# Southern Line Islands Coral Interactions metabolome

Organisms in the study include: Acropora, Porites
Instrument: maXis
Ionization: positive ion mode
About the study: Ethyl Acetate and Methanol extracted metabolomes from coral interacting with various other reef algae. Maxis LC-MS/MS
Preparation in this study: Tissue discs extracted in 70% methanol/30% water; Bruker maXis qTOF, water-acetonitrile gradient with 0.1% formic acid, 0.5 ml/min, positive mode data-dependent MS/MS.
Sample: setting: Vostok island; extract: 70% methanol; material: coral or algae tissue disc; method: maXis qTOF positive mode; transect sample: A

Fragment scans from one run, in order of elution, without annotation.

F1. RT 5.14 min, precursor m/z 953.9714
above 40% of base peak: 488.4780
10-40%: 127.1211 129.0042 140.1831 295.3243 384.0758 390.3741 409.2822 428.3572 430.4567 467.4964 488.5849 489.4806 489.5357 490.3376 490.4874 553.4422 665.9412 696.5865 731.0824 788.9588 805.9958 807.0981 811.4299 814.3412 825.0149 868.1757 868.3693 874.4566 882.6396 884.2192 886.1202 888.6639 909.6733 909.9014 936.8162

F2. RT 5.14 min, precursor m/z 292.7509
above 40% of base peak: 244.2166 252.7278
10-40%: 95.1207 102.9292 159.1704 167.1405 179.1261 196.1965 197.0981 213.9913 235.0450 235.1976 236.2306 245.2357 250.7273 255.3214 261.7440 277.2081 290.3378 291.1965

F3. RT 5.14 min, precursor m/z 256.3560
above 40% of base peak: 122.1481 133.1516 164.9782 172.0134 185.0349 192.9978 198.9865 217.0185 220.0227 235.0428 236.0470 253.0376
10-40%: 158.1650 176.9880 186.1575 188.0580 195.9541 201.1031 224.1846 240.1596

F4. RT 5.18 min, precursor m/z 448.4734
above 40% of base peak: 131.1312 145.1543 147.1720 157.1616 158.1374 159.1736 190.2013 199.2220 209.2102 210.2131 211.2255 213.2420 223.2309 227.2263 227.2597 229.2364 241.2868 295.3465 319.3569 337.3772 412.4374 413.4410
10-40%: 156.1282 158.1725 163.1425 175.1788 183.1846 195.1925 197.2043 198.1838 214.2439 221.2171 225.2438 296.3514 304.3092 320.3651

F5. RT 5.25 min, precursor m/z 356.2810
above 40% of base peak: 146.0792 156.1002 182.0954 191.1166 194.1693 195.2080 219.1290 275.2260 276.2286 276.7377 289.2535 299.0474 310.1706
10-40%: 107.1189 108.0066 110.0705 129.1195 132.1360 137.1081 164.1330 171.8881 183.1121 228.1435 228.9031 233.9904 245.2389 261.1138 285.3365 289.7242 293.1678 303.9829 311.1957 313.2244 331.2967 337.3118 347.2507

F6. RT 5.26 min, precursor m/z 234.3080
above 40% of base peak: 111.1171 116.0425 117.1106 128.0136 129.0697 133.1194 139.0541 145.1494 148.1722 151.0146 153.0207 154.9894 159.1754 162.1931 164.1764 165.0319 170.9863 171.0983 171.1712 173.1377 176.0334 183.2064 191.0093 191.0340 193.0006 193.9558 199.0001 213.0432 217.0244 228.9453 232.2914
10-40%: 139.1762 181.0735 183.0044

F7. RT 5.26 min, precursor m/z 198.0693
above 40% of base peak: 109.0995 120.9974 121.9984 132.0285 133.1447 139.0007 157.0241 159.0265
10-40%: 47.0724 104.9810 115.0369 116.9750 121.9700 122.9921 129.1263 140.0046 141.0079 145.1350 157.0705 158.0252 167.0170 167.0993 175.0416 176.0439 177.0331 187.0004

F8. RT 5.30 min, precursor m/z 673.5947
above 40% of base peak: 117.1300 123.1589 131.1361 142.1175 159.1779 161.1936 162.1931 163.2010 177.1920 213.2437 215.2540 257.2832 273.2850 408.0228 408.9682 433.0789 451.0358 493.4720 506.1542 537.0820 563.0455 566.4750 580.2154 594.9650 619.5875
10-40%: 96.1192 175.2104 199.2220 211.2225 274.1708 349.3654 349.4128 436.3949 489.3948 625.9754 671.6911

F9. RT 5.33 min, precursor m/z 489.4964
above 40% of base peak: 113.1130 123.1600 146.1463 157.1528 183.1283 184.1398 190.1382 200.1615 201.1538 219.1708 220.7822 221.1639 260.1433 261.2105 263.2151 263.2474 293.2926 301.1301 302.7591 325.3163 343.1679 353.1547 354.0492 359.3649 363.3282 363.3542 371.1075 371.3721 372.1397 377.2294 383.3078 410.4065 413.0115 421.3907 429.0043
10-40%: 202.1602

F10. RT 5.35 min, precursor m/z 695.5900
above 40% of base peak: 695.5809
10-40%: 92.1087 299.3263 329.2811 332.2822 384.3841 391.0351 439.3939 458.1955 486.2119 486.2690 517.4567 550.0852 550.2626 576.1711 590.3422 601.1650 618.9485 674.1282 678.4919 692.8878
below 10%: 135.0463 213.1391 277.2711 281.2927 317.2285 389.3562 409.1050 432.9050 437.3560 455.1541 486.0627 521.1808 548.2800 579.9421 589.1773

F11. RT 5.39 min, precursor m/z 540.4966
above 40% of base peak: 102.1090 111.1192 117.1300 119.1290 121.1405 131.1175 184.0831 188.9899 198.1839 201.1455 212.1377 227.2228 261.1427 263.2765 265.2340 266.2432 274.2434 305.2857 324.1685 342.1693 345.3468 373.0580 413.2016 417.2861 430.8822 437.3643 441.1898 464.1455 472.1603 498.1923 537.4973 537.5295 537.6034
10-40%: 317.2426 323.8747 415.9454

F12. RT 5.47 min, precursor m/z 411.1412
above 40% of base peak: 97.0641 103.0929 123.1268 162.0917 179.0356 184.1884 231.0614 250.2650 258.0320 284.9769 301.2821 333.7751 352.0529 354.0492 386.0718 408.4088 409.1366 409.1682
10-40%: 99.0172 135.1550 141.0659 145.0583 201.1483 219.1231 219.1732 226.1529 227.1208 235.2831 255.0924 263.0988 291.2610 293.1631 322.0647 337.1766 369.0704 391.3185

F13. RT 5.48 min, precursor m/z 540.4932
above 40% of base peak: 91.0838 94.0946 97.1151 106.9048 117.1128 119.1312 121.1449 123.1312 147.1636 149.1916 211.1705 225.1960 292.9450 306.3021 309.2879 322.2254 322.3434 323.1730 356.2924 367.2486 376.1824 377.3840 386.3809 391.1178 391.7557 392.9898 393.3411 420.2392 423.4935 424.3664 432.4454 456.9479 463.3911 495.4283 516.5425 538.5638

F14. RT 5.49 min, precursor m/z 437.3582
above 40% of base peak: 151.1723 268.1433 303.1957 385.9936 393.0411 437.3539
10-40%: 135.0879 138.0724 173.0985 173.1954 176.2289 204.9946 209.1189 213.2088 243.0897 247.2692 258.2558 277.2479 285.3264 289.2027 299.0096 301.2337 311.2934 314.9212 319.3520 325.3522 332.0754 340.9333 345.1027 347.9892 361.9846 364.0173 365.1689 378.3513 385.4072 400.8854

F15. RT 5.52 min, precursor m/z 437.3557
above 40% of base peak: 107.1272 109.0995 437.3586
10-40%: 137.1081 185.1459 187.0793 189.0720 191.1689 195.1246 197.1876 215.1927 233.1781 233.2024 235.7872 248.1620 249.1947 250.1603 254.2475 256.3242 295.3380 309.2809 333.3643 337.0158 343.0573 343.9943 352.0072 359.1876 363.3492 370.0346 373.3695 376.3832 393.4556 406.9901 412.1220 430.2007 435.4100

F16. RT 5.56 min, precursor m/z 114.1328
above 40% of base peak: 114.1323
below 10%: 61.9001

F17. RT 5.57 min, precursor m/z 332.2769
above 40% of base peak: 131.1312 133.1057 141.1131 146.0669 149.1162 155.1654 161.1883 173.1954 178.9584 179.1341 181.1887 187.0276 203.2201 207.0946 211.0479 221.1491 222.2160 228.0246 233.9965 234.1579 243.1983 243.9843 246.1686 257.1630 260.1562 262.0119 272.9824 283.0648 288.0057 291.2713 298.3147 301.2544 311.1986 312.2494 314.2928 323.1174

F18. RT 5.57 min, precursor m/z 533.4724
above 40% of base peak: 107.1272 126.9954 139.0142 149.0992 184.1290 223.1873 225.2050 236.2122 257.1247 259.1683 280.2588 305.2892 308.3260 310.2880 316.0172 318.9609 322.3863 334.2880 354.0380 354.2365 355.3876 357.3001 375.0444 399.2849 404.7004 416.0794 423.3788 436.2411 437.0022 444.5074 448.4735 455.9783 470.0650 478.1479 504.5210 531.5654

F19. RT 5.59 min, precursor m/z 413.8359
above 40% of base peak: 118.9791 120.1283 149.1867 173.1927 175.1840 179.1704 198.9721 217.0010 223.2141 226.2577 228.1358 233.1872 252.2329 261.1170 263.1570 263.3282 289.0132 294.1898 300.1982 319.7968 320.1279 324.7709 333.2817 333.7787 335.6979 341.1198 341.3304 351.1414 357.2813 360.6565 366.1599 368.2831 371.3645 384.1856 411.2537 411.4677

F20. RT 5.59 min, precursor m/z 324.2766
above 40% of base peak: 97.0386 106.1221 108.0604 114.1399 119.1290 126.0787 131.0446 135.1018 135.1666 139.0307 151.1992 154.1382 163.1324 164.9808 165.0396 167.1096 199.0956 199.1771 204.2628 207.2075 209.1506 213.0838 215.2160 248.1902 252.1551 252.1671 253.1505 267.2184 270.0273 270.1745 273.9896 279.1103 282.2416 292.0055 301.1301 305.2336

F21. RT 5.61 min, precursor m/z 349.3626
above 40% of base peak: 95.1188 105.1089 107.0901 119.1268 121.1449 123.1314 129.1172 131.1306 133.1148 133.1452 135.0810 135.1296 137.0988 138.0747 139.1457 143.1325 153.0650 155.1233 157.0904 158.1275 159.1353 164.0871 171.0850 190.2014 191.9788 195.0607 220.9567 225.0079 262.2730 276.2842 293.0132 309.2879 330.4017
10-40%: 174.1686 259.3061 299.0853

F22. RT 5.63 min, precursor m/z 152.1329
above 40% of base peak: 87.0565 107.1127 116.9771 124.0524 133.0597 134.9906
10-40%: 91.9789 94.9305 105.0463 106.1016 107.0942 108.1142 114.0017 116.0468 120.0999 121.0750 125.1249 128.0654 147.0732

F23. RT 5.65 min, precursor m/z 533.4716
above 40% of base peak: 533.4729
10-40%: 96.1251 101.0978 173.1954 209.2254 259.1715 261.1010 269.2461 275.7320 277.7320 279.2633 285.2861 301.2890 307.1492 311.3426 316.0101 319.9855 323.2733 331.3177 345.0732 354.2815 357.3001 371.2801 372.1320 418.3521 429.0208 434.3723 464.3943 467.0103 468.5299 477.2909 522.1628
below 10%: 153.1463 351.2719 527.3015 530.8818

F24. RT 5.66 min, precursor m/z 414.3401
above 40% of base peak: 88.8729 97.0601 104.1079 119.1313 123.1600 157.1778 192.1830 237.1953 261.2328 263.1635 276.2357 286.1272 288.9794 291.1456 300.7641 301.2598 303.7470 311.1881 323.1157 330.3040 333.2844 334.1862 341.1242 350.1574 351.2831 355.0312 356.2865 366.1752 369.2272 373.0196 374.2816 384.2046 384.2358 389.0303 414.3345
10-40%: 201.1229

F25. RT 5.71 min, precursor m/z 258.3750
above 40% of base peak: 141.1250 147.1587 253.0492
10-40%: 85.0586 117.1128 119.1312 131.1107 136.9707 145.1518 147.1153 153.1414 154.9820 157.1553 172.9911 177.1178 183.1822 198.9823 200.9846 201.0129 214.1049 216.9980 217.0274

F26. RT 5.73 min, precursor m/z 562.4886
above 40% of base peak: 283.1263
10-40%: 133.1447 183.1256 184.1452 203.2513 231.0856 290.2191 295.2936 301.1439 307.2714 318.3320 320.3630 329.3425 334.0042 337.3374 340.9370 342.1252 345.0362 373.0926 375.3143 380.1771 412.9710 423.3665 427.4350 433.9451 438.0598 441.4408 449.4351 460.4393 467.0705 469.3359 470.1902 471.4816 480.4357 500.9685 560.5168

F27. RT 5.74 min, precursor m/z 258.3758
above 40% of base peak: 85.9089 95.1226 98.9934 107.1251 109.1057 121.0551 132.1315 133.1148 133.1378 141.1297 143.1325 144.1464 146.1463 156.9421 157.9748 158.1700 171.0775 173.1456 181.1833 183.1714 191.0258 195.1942 198.1979 198.9889 205.1399 215.2190 217.0215 235.0327 236.0287 237.0389 243.9781 253.0555
10-40%: 132.8869 136.0172 188.0662
below 10%: 225.0079

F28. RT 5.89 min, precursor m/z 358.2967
above 40% of base peak: 156.0923 191.0917 194.1664 228.1428 275.2210 276.2314 277.2395 277.7388 293.1623 358.2983
10-40%: 94.1120 105.1072 120.0716 127.0807 131.0457 145.0943 147.0787 155.0910 164.1432 187.1039 196.1102 228.2351 237.1499 247.2222 257.2141 260.1883 268.2362 276.7377 278.2326 290.0801 300.1844 309.1829 311.1784 312.1931 313.0131 316.3109

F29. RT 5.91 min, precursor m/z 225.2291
above 40% of base peak: 101.9875 104.9932 114.9985 119.0095 120.0846 123.0849 123.1600 125.1004 139.0189 149.0065 157.0413 172.9754 173.0147
10-40%: 105.1055 107.1189 117.0137 120.9927 121.1383 131.0036 134.0396 157.0318 167.0299 168.1456 175.0444 177.0410 185.0375 190.9845 195.1580 205.0886 208.9492 223.2646

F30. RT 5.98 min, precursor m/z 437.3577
above 40% of base peak: 159.0273 194.1804 202.1263 230.1908 234.1518 236.2166 237.1493 277.2446 303.2304 339.0139 358.2986 416.3312 435.3934 437.3572
10-40%: 123.1622 135.1273 136.9777 171.0618 186.1956 187.0851 191.2102 219.0348 227.9735 228.1719 242.1813 251.2034 253.1664 258.2111 264.2884 265.0818 279.2567 285.1886 293.1631 315.9570 357.9965 362.3331

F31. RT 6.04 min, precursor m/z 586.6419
above 40% of base peak: 289.2612 320.3787
10-40%: 117.1344 183.1094 184.1391 235.2557 238.0052 246.1437 247.1346 249.2677 290.2738 291.2373 291.2645 306.2673 307.2853 308.2875 321.2615 321.3846 323.2840 324.0216 331.8216 334.4009 335.3151 335.3589 343.7987 358.3544 365.1499 369.2425 395.7767 406.4402 408.4169 449.5069 486.0584 501.0443 538.3375 561.6767

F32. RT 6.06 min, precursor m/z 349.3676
above 40% of base peak: 107.1276 111.0836 119.1312 130.1211 133.0814 136.0845 136.1705 138.8993 139.0941 143.1402 144.1535 144.1751 147.1322 149.1515 151.1698 159.1726 161.1908 162.1678 169.1667 171.1806 175.0892 175.2157 183.1822 187.1179 189.1980 195.1961 201.1399 211.2327 217.1391 235.2221 269.2037 276.3008 300.0361 311.2513 332.2568 337.3557

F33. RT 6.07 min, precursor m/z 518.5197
above 40% of base peak: 184.1399
10-40%: 53.9375 114.1336 117.1107 122.1481 123.1585 125.0463 129.1218 145.1542 147.1708 159.1704 164.2070 173.1988 175.2157 176.2183 177.2254 185.2142 188.1454 221.2172 223.1843 226.7580 230.1848 261.3197 262.3181 267.0981 290.3039 335.3917 336.3803 337.2241 344.2122 353.2931 383.2143 400.2417 400.7141 461.4094 518.5248

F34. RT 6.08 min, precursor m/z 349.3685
above 40% of base peak: 91.0888 93.0971 95.1214 97.0660 105.1083 107.1237 108.0956 121.1453 129.1164 133.1526 135.1645 138.0841 143.1410 145.0703 145.1580 147.1721 151.0793 153.1020 153.1864 157.1713 159.1787 163.1731 167.1534 173.0252 175.1841 177.1178 177.2212 215.2540 216.2071 216.2656 218.1401 231.1401 255.2164 290.0395 298.0088 347.3435

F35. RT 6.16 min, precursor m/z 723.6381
above 40% of base peak: 723.6388
10-40%: 114.1017 135.1689 145.1015 145.1566 147.1394 163.2112 187.1803 199.1406 207.0975 215.2569 219.2175 266.2757 287.2259 289.1409 311.3531 332.2749 337.4032 341.2311 341.3358 358.3073 364.4048 377.3995 408.4732 417.3390 422.2819 431.3782 437.3598 451.4841 469.4050 560.4744 579.4342 620.5391 631.8907 641.0653 642.0635

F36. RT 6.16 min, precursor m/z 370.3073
above 40% of base peak: 109.0704 115.1373 119.0834 147.1684 156.0941 157.1403 171.1842 183.1148 192.1002 209.2312 215.0934 217.1183 217.2004 219.1342 226.1709 228.1479 249.1602 257.2173 263.2087 275.7353 281.2788 289.2557 291.3343 293.1633 295.2765 299.2230 311.1284 314.3810 328.0758 333.4043 334.4009 335.1876 336.7089 341.3286 342.3056 368.3939

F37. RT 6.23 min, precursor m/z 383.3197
above 40% of base peak: 107.1313 133.1197 138.0794 142.1388 161.0771 185.0809 203.0953 221.2033 228.1410 237.1506 237.2106 238.1496 258.9793 271.2225 271.3274 272.2265 287.2259 294.7534 302.2592 303.0224 339.7656
10-40%: 71.0619 101.1338 137.0848 139.1668 175.2130 181.2289 195.2192 201.0919 278.2862 304.7191 312.2600 313.3266 315.3876 333.4043 343.1126

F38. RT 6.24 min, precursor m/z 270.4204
above 40% of base peak: 99.0192 105.1075 109.0559 114.0740 119.9385 123.1622 125.0381 129.0652 136.1101 136.9800 137.1175 151.0768 153.0823 153.0995 154.9993 165.1342 175.1156 179.0862 181.1570 193.1500 195.9875 198.1531 198.2007 201.1116 206.9915 210.1651 212.2537 213.1275 217.0186 226.2487 227.1868 228.2170 229.1351 237.2014 263.0343
10-40%: 119.0617

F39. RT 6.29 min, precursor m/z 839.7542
above 40% of base peak: 839.7592
10-40%: 138.1192 168.1766 294.1762 314.3881 324.3729 325.3235 335.3078 339.4062 354.3115 363.0761 407.3677 452.3473 467.1307 468.4007 477.4344 535.5010 537.5078 538.5038 545.2361 561.2145 563.5038 563.6030 565.0074 617.4490 618.2554 629.2367 666.5424 668.0181 680.4429 702.6623 703.7285 736.7715 757.7302 807.3754 810.7044

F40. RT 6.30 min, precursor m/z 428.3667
above 40% of base peak: 157.1703 219.1320 227.1344 233.2785 237.2443 242.2122 250.2138 253.0365 263.1642 268.2020 274.0819 306.7447 323.3806 347.3044 347.3435 347.8119 355.2150 362.7651 371.7943 374.8286 383.1909 383.3060 383.8302 402.2895 409.4232 413.6995 428.3658
10-40%: 111.0815 234.9871 262.3117 264.1622 267.0948 279.7458 300.1844 324.3334 354.3789
